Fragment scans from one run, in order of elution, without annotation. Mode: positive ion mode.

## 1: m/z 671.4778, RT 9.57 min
m/z 265.9597: 3 / 283.2579: 95 / 284.2600: 20 / 285.2609: 3 / 311.2898: 91 / 312.2916: 20 / 313.3001: 6 / 333.1999: 4 / 335.2166: 8 / 391.2427: 4 / 420.8126: 3 / 668.4392: 4 / 668.6055: 39 / 668.7690: 4 / 669.0974: 5 / 669.4562: 23 / 669.6127: 22 / 669.9299: 3 / 671.4750: 100

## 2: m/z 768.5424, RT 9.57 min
m/z 109.0994: 4 / 146.9792: 8 / 184.0696: 56 / 185.0721: 4 / 203.1737: 7 / 226.9491: 7 / 267.2647: 5 / 330.2728: 7 / 341.2992: 34 / 342.3025: 8 / 361.2654: 4 / 597.4784: 4 / 627.5244: 100 / 628.5271: 53 / 629.5309: 12 / 630.5239: 3 / 695.4504: 4 / 721.4672: 5 / 754.5230: 5 / 766.1608: 15 / 766.4933: 19 / 766.8292: 14

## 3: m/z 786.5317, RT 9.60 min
m/z 124.9987: 3 / 146.9787: 3 / 164.0059: 3 / 184.0701: 100 / 185.0726: 11 / 649.5024: 4 / 729.4705: 2 / 747.4760: 2 / 783.5555: 6 / 784.5677: 7 / 786.5287: 44

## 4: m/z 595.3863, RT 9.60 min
m/z 158.9606: 5 / 252.8712: 5 / 595.3900: 100

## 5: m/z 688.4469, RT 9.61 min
m/z 184.0695: 6 / 685.4556: 9 / 686.4567: 5 / 688.4454: 100

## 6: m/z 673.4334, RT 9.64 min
m/z 283.2541: 9 / 284.2611: 9 / 285.2645: 3 / 311.2828: 6 / 312.2921: 10 / 333.1967: 5 / 334.1978: 3 / 335.2127: 4 / 352.8150: 3 / 629.3539: 4 / 669.4543: 5 / 669.6321: 3 / 670.3889: 4 / 670.4612: 25 / 670.6208: 6 / 671.4719: 37 / 673.4371: 100

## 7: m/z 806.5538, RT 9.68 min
m/z 86.0951: 6 / 146.9781: 53 / 164.9892: 4 / 184.0695: 100 / 185.0727: 5 / 599.4908: 4 / 601.5063: 9 / 602.5074: 6 / 621.4728: 32 / 622.4791: 13 / 623.4914: 25 / 624.4891: 11 / 647.4860: 6 / 721.4644: 5 / 745.4656: 22 / 746.4659: 11 / 747.4767: 22 / 748.4870: 12 / 780.5384: 5 / 781.5386: 4 / 804.5358: 35 / 806.5550: 40

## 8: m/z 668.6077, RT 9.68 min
m/z 226.9458: 6 / 283.2577: 100 / 284.2578: 24 / 311.2883: 85 / 312.2909: 20 / 313.2920: 4 / 333.1989: 7 / 389.2270: 4 / 644.0901: 9 / 644.4186: 8 / 644.7360: 4 / 650.1484: 5 / 665.4412: 4 / 668.6060: 40

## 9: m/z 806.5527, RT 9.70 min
m/z 86.0954: 13 / 146.9786: 65 / 184.0687: 100 / 185.0721: 4 / 313.2664: 3 / 599.4938: 7 / 601.5099: 11 / 602.5087: 7 / 621.4756: 25 / 622.4769: 8 / 623.4898: 23 / 624.4854: 7 / 647.4919: 5 / 721.4593: 3 / 745.4637: 19 / 746.4653: 9 / 747.4781: 26 / 748.4831: 14 / 749.4811: 5 / 780.5305: 4 / 804.5327: 23 / 806.5511: 41

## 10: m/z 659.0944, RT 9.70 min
m/z 639.1501: 3 / 659.0933: 100

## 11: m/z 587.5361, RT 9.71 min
m/z 585.4250: 4 / 587.5366: 100

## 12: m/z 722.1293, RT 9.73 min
m/z 184.0689: 25 / 226.9453: 14 / 361.2632: 7 / 385.2655: 6 / 397.2678: 6 / 490.8050: 8 / 540.4662: 11 / 577.5074: 33 / 578.5087: 22 / 664.4413: 7 / 719.4596: 14 / 719.7863: 8 / 720.0713: 5 / 722.1327: 100

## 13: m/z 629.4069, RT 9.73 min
m/z 158.9629: 5 / 218.9130: 4 / 571.3575: 5 / 627.8394: 4 / 627.8874: 6 / 629.4079: 100

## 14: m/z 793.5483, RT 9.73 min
m/z 86.0954: 10 / 120.9631: 19 / 146.9774: 46 / 164.0037: 45 / 184.0685: 100 / 597.4694: 21 / 621.4698: 12 / 623.4821: 12 / 627.5183: 17 / 649.5012: 43 / 650.5087: 33 / 651.5160: 13 / 653.5359: 13 / 721.4630: 20 / 722.4607: 12 / 737.4570: 12 / 747.4783: 36 / 748.4850: 26 / 780.5336: 30 / 781.5314: 17 / 790.5189: 49 / 791.5274: 24

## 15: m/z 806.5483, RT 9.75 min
m/z 86.0942: 12 / 146.9781: 90 / 164.9873: 10 / 184.0684: 100 / 185.0710: 7 / 599.4895: 5 / 601.5087: 19 / 602.5107: 11 / 621.4713: 30 / 622.4775: 11 / 623.4843: 49 / 624.4868: 16 / 625.5019: 4 / 721.4604: 4 / 745.4578: 17 / 746.4684: 9 / 747.4747: 39 / 748.4836: 22 / 749.4805: 4 / 780.5295: 6 / 804.5349: 35 / 806.5495: 70

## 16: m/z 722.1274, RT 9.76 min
m/z 184.0686: 15 / 265.2417: 6 / 313.2672: 5 / 540.4619: 8 / 577.5047: 28 / 578.5121: 18 / 579.5058: 6 / 664.4450: 5 / 722.1313: 100

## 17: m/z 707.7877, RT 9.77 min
m/z 184.0677: 57 / 185.0723: 6 / 311.2848: 8 / 528.4623: 7 / 652.4560: 6 / 704.5884: 5 / 705.4301: 5 / 705.4884: 4 / 707.7911: 100

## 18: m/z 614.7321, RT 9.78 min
m/z 255.2236: 15 / 283.2556: 16 / 284.2608: 7 / 611.4078: 11 / 611.9186: 5 / 612.4095: 10 / 614.7288: 100

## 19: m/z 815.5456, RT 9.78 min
m/z 146.9771: 9 / 175.1297: 2 / 184.0679: 25 / 185.0695: 2 / 207.9897: 3 / 597.4733: 3 / 623.4869: 2 / 637.4684: 3 / 721.4693: 2 / 748.4744: 3 / 755.4812: 6 / 756.4791: 2 / 757.4886: 2 / 759.4481: 2 / 780.5271: 5 / 781.5362: 2 / 806.5533: 2 / 812.3881: 2 / 812.4958: 17 / 813.3488: 2 / 813.4991: 12 / 815.5422: 100

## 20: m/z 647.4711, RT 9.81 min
m/z 330.8772: 2 / 335.2083: 13 / 336.2177: 6 / 391.2318: 6 / 392.2333: 2 / 490.7993: 3 / 629.4027: 2 / 630.0809: 2 / 644.0862: 23 / 644.4160: 36 / 644.5036: 2 / 644.6676: 2 / 644.7516: 23 / 645.0818: 10 / 645.4169: 4 / 645.4876: 2 / 645.7513: 2 / 647.4702: 100

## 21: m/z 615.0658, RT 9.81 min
m/z 255.2234: 8 / 283.2528: 9 / 402.8104: 4 / 590.4816: 3 / 612.5379: 5 / 613.4289: 9 / 615.0663: 100

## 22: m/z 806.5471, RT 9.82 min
m/z 86.0951: 13 / 146.9779: 90 / 164.9865: 5 / 184.0685: 100 / 599.4855: 7 / 601.5060: 21 / 602.5081: 10 / 621.4720: 25 / 622.4747: 12 / 623.4835: 41 / 624.4901: 24 / 625.4898: 7 / 721.4597: 5 / 745.4634: 21 / 746.4612: 12 / 747.4753: 56 / 748.4747: 25 / 780.5349: 7 / 785.5007: 5 / 785.8396: 5 / 804.5295: 28 / 806.5483: 78

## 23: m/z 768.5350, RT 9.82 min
m/z 86.0944: 3 / 95.0845: 3 / 124.9955: 3 / 146.9785: 5 / 164.0036: 3 / 184.0684: 100 / 185.0719: 3 / 203.1783: 3 / 226.9459: 8 / 267.2599: 3 / 310.3029: 3 / 330.2736: 7 / 341.2957: 19 / 342.2979: 5 / 361.2639: 4 / 362.9157: 3 / 597.4703: 5 / 627.5204: 64 / 628.5221: 28 / 629.5259: 7 / 721.4666: 2 / 766.5549: 7

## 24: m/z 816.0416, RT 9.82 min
m/z 86.0941: 3 / 146.9772: 8 / 164.0063: 2 / 184.0680: 19 / 185.0727: 2 / 185.9855: 1 / 588.7772: 1 / 631.4932: 2 / 675.5122: 2 / 721.4681: 3 / 747.4698: 2 / 753.4688: 2 / 755.4776: 7 / 756.4877: 2 / 757.4882: 2 / 780.5361: 7 / 781.5355: 2 / 806.5352: 2 / 812.5014: 7 / 813.5104: 6 / 816.0466: 100

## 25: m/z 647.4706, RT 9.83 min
m/z 158.9576: 2 / 226.9426: 2 / 330.8790: 1 / 335.2113: 11 / 336.2209: 2 / 348.8855: 1 / 391.2349: 8 / 629.4091: 2 / 643.9820: 1 / 644.0782: 13 / 644.4159: 15 / 644.7512: 12 / 645.0865: 6 / 645.4282: 2 / 647.4699: 100

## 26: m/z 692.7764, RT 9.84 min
m/z 129.9843: 2 / 184.0696: 32 / 226.9460: 3 / 311.2873: 100 / 312.2876: 11 / 551.4993: 3 / 690.4214: 4 / 692.7785: 52

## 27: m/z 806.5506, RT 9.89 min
m/z 86.0953: 9 / 146.9779: 100 / 164.9879: 9 / 184.0687: 83 / 185.0716: 7 / 226.9509: 5 / 599.4956: 5 / 601.5080: 15 / 602.5114: 9 / 621.4691: 18 / 622.4817: 8 / 623.4874: 50 / 624.4901: 22 / 625.5018: 5 / 647.4832: 5 / 745.4624: 12 / 746.4623: 5 / 747.4767: 56 / 748.4771: 24 / 780.5356: 10 / 804.5351: 22 / 806.5477: 84

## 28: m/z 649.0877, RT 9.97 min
m/z 90.9746: 3 / 158.9576: 3 / 226.9444: 6 / 308.8970: 3 / 330.8810: 4 / 490.7995: 4 / 631.6482: 6 / 645.4525: 7 / 646.4568: 14 / 647.4701: 5 / 649.0882: 100

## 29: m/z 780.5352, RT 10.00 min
m/z 86.0954: 12 / 146.9781: 71 / 147.9811: 3 / 164.9882: 3 / 184.0686: 100 / 185.0730: 3 / 441.2257: 3 / 465.2279: 4 / 575.4882: 23 / 576.4949: 11 / 577.4967: 2 / 597.4724: 47 / 598.4770: 28 / 599.4780: 3 / 721.4620: 45 / 722.4663: 22 / 723.4698: 5 / 780.5348: 71

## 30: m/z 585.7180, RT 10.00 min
m/z 90.9752: 9 / 158.9610: 12 / 226.9446: 21 / 585.7168: 100

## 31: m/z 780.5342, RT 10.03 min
m/z 86.0948: 7 / 146.9780: 69 / 164.9879: 5 / 184.0685: 100 / 185.0747: 5 / 239.2315: 2 / 465.2225: 3 / 575.4923: 29 / 576.4940: 7 / 597.4712: 41 / 598.4767: 18 / 599.4798: 4 / 721.4630: 38 / 722.3965: 2 / 722.4653: 23 / 723.4689: 4 / 780.5331: 57

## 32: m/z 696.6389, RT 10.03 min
m/z 184.0664: 3 / 216.9143: 2 / 226.9480: 3 / 264.2591: 3 / 311.2173: 2 / 311.2867: 100 / 312.2915: 25 / 649.0874: 2 / 693.1185: 2 / 695.0986: 2 / 696.6321: 31

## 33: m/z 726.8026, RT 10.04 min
m/z 158.9574: 7 / 184.0709: 17 / 226.9474: 7 / 320.8546: 7 / 724.4813: 7 / 726.8028: 100

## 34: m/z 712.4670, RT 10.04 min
m/z 158.9581: 6 / 311.2870: 13 / 330.8777: 7 / 398.8668: 12 / 573.4719: 8 / 709.4421: 5 / 710.6516: 12 / 712.4649: 100

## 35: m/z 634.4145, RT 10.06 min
m/z 90.9740: 10 / 158.9606: 23 / 226.9114: 3 / 226.9458: 60 / 362.9219: 6 / 631.4010: 4 / 631.6564: 4 / 634.4145: 100

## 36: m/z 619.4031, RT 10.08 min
m/z 168.0020: 3 / 226.9439: 5 / 269.9384: 4 / 274.9209: 3 / 287.9375: 3 / 289.9312: 4 / 329.9514: 3 / 331.9450: 6 / 351.9508: 8 / 393.9599: 15 / 413.9681: 10 / 415.9628: 9 / 455.9776: 11 / 475.9823: 17 / 477.9792: 25 / 478.9796: 4 / 539.9949: 82 / 540.9995: 6 / 558.0044: 26 / 616.3783: 3 / 617.4504: 3 / 619.4053: 100

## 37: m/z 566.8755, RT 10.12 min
m/z 90.9595: 3 / 90.9752: 20 / 158.9608: 58 / 226.9454: 100 / 227.9479: 4

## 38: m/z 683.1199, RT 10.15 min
m/z 226.9453: 5 / 297.2701: 11 / 298.2822: 4 / 311.2873: 20 / 312.2900: 6 / 398.3534: 4 / 402.8071: 4 / 430.8025: 5 / 646.1500: 4 / 667.9253: 5 / 668.1697: 4 / 680.4462: 4 / 681.3709: 3 / 683.1153: 100

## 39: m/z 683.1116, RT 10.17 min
m/z 226.9485: 4 / 283.2563: 5 / 297.2742: 11 / 311.2872: 20 / 679.4592: 3 / 680.4091: 4 / 680.4700: 4 / 681.4897: 4 / 683.1135: 100

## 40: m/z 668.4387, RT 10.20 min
m/z 158.9609: 14 / 226.9482: 24 / 283.2555: 29 / 284.2561: 12 / 311.2870: 30 / 312.2925: 6 / 668.4373: 100

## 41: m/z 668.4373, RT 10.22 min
m/z 90.9735: 4 / 158.9612: 9 / 226.9455: 20 / 283.2566: 24 / 284.2607: 7 / 311.2497: 4 / 311.2891: 24 / 312.2886: 7 / 352.8269: 4 / 665.4002: 3 / 668.4380: 100

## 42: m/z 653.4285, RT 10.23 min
m/z 158.9613: 5 / 226.9452: 22 / 243.9269: 4 / 653.4277: 100

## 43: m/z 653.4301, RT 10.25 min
m/z 90.9763: 4 / 158.9584: 8 / 226.9453: 11 / 242.9203: 4 / 243.9336: 6 / 653.4271: 100

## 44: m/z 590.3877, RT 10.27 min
m/z 184.8835: 6 / 390.8601: 3 / 587.5359: 21 / 588.5435: 7 / 590.3912: 100

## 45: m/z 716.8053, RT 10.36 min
m/z 158.9627: 10 / 184.0693: 13 / 226.9474: 21 / 243.9343: 6 / 466.8500: 9 / 577.4981: 8 / 578.5153: 6 / 714.4457: 7 / 716.8008: 100

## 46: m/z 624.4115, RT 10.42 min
m/z 393.9640: 2 / 477.9779: 4 / 539.9967: 10 / 558.0032: 3 / 622.0165: 100 / 624.4125: 8

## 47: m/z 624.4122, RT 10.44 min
m/z 226.9457: 3 / 393.9632: 2 / 475.9859: 3 / 477.9808: 4 / 539.9940: 10 / 558.0052: 4 / 622.0175: 100 / 624.4106: 8

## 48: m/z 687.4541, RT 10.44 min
m/z 158.9574: 6 / 184.0669: 8 / 226.9433: 9 / 684.4322: 6 / 687.4570: 100

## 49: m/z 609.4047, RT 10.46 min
m/z 90.9758: 5 / 129.9864: 7 / 158.9618: 8 / 226.9478: 4 / 265.9567: 7 / 266.9632: 3 / 283.2576: 5 / 609.4061: 100

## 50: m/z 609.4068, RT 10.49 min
m/z 129.9839: 6 / 255.2200: 5 / 609.4048: 100

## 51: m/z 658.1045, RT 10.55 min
m/z 158.9606: 6 / 390.8439: 5 / 655.4811: 22 / 656.4803: 5 / 658.1046: 100

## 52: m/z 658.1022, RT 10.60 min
m/z 655.4819: 15 / 656.4850: 12 / 658.1016: 100

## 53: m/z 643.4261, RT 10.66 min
m/z 129.9845: 5 / 226.9475: 7 / 643.4252: 100

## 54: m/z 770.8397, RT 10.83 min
m/z 90.9767: 5 / 158.9635: 11 / 226.9474: 100 / 265.9581: 5 / 283.2597: 16 / 284.2644: 6 / 294.9311: 5 / 311.2884: 17 / 312.2917: 3 / 340.3142: 6 / 362.9197: 20 / 363.9235: 4 / 368.3509: 13 / 430.9081: 10 / 768.5182: 3 / 770.8382: 6

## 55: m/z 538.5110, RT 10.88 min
m/z 90.9739: 3 / 129.9852: 10 / 158.9610: 8 / 197.9723: 4 / 226.9476: 3 / 252.2663: 12 / 253.2662: 2 / 256.2591: 2 / 264.2647: 100 / 265.2668: 26 / 265.9572: 5 / 266.2712: 2 / 282.2750: 21 / 283.2806: 8 / 520.4995: 4 / 536.6003: 2

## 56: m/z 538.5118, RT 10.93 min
m/z 90.9745: 2 / 129.9857: 10 / 158.9607: 5 / 197.9768: 3 / 226.9479: 4 / 252.2645: 11 / 253.2689: 3 / 256.2578: 3 / 264.2644: 100 / 265.2680: 22 / 265.9567: 3 / 282.2751: 17 / 283.2786: 4 / 502.4873: 2 / 520.5078: 3

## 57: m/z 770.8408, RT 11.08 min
m/z 90.9758: 5 / 158.9630: 20 / 197.9714: 2 / 226.9092: 4 / 226.9483: 100 / 227.9525: 3 / 228.9502: 2 / 294.9346: 6 / 362.9225: 23 / 430.9077: 18 / 498.8954: 3 / 626.5085: 2 / 629.4805: 2 / 727.4478: 3 / 745.5052: 3

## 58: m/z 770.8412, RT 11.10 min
m/z 90.9756: 4 / 129.9872: 2 / 158.9623: 16 / 226.9478: 100 / 265.9598: 5 / 294.9344: 7 / 362.9193: 20 / 430.9091: 13 / 498.8990: 3 / 727.4708: 4

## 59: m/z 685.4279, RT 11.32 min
m/z 158.9630: 1 / 226.9491: 1 / 311.2891: 1 / 667.4559: 1 / 682.1317: 1 / 682.4541: 1 / 682.7933: 1 / 683.4611: 1 / 685.4292: 100

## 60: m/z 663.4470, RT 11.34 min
m/z 90.9765: 7 / 158.9636: 11 / 226.9498: 19 / 383.1348: 6 / 439.1970: 26 / 440.2005: 15 / 441.2046: 3 / 495.2623: 100 / 496.2650: 38 / 497.2655: 5 / 551.3223: 69 / 552.3321: 33 / 553.3295: 6 / 607.3843: 43 / 608.3889: 27 / 663.4520: 17

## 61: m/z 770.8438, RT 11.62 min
m/z 90.9768: 5 / 158.9635: 13 / 226.9499: 100 / 227.9533: 6 / 265.9610: 7 / 294.9361: 7 / 362.9245: 22 / 430.9117: 14 / 498.8961: 3

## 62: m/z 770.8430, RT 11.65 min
m/z 90.9772: 3 / 129.9884: 2 / 158.9632: 14 / 226.9138: 3 / 226.9497: 100 / 227.9497: 3 / 265.9594: 3 / 294.9348: 7 / 362.9234: 19 / 430.9124: 11

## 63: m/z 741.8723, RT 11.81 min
m/z 90.9758: 7 / 129.9858: 25 / 158.9636: 25 / 197.9706: 17 / 226.9495: 96 / 243.9436: 5 / 265.9602: 100 / 266.9586: 8 / 362.9218: 14 / 401.9364: 17 / 430.9099: 7 / 469.9215: 6 / 599.5004: 10

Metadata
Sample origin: Mus musculus
MS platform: impact
Preparation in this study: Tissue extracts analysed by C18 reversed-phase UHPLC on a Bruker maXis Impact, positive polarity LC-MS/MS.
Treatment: Candida colonization
Material: uterus
Method: C18 RP-UHPLC positive maXis Impact
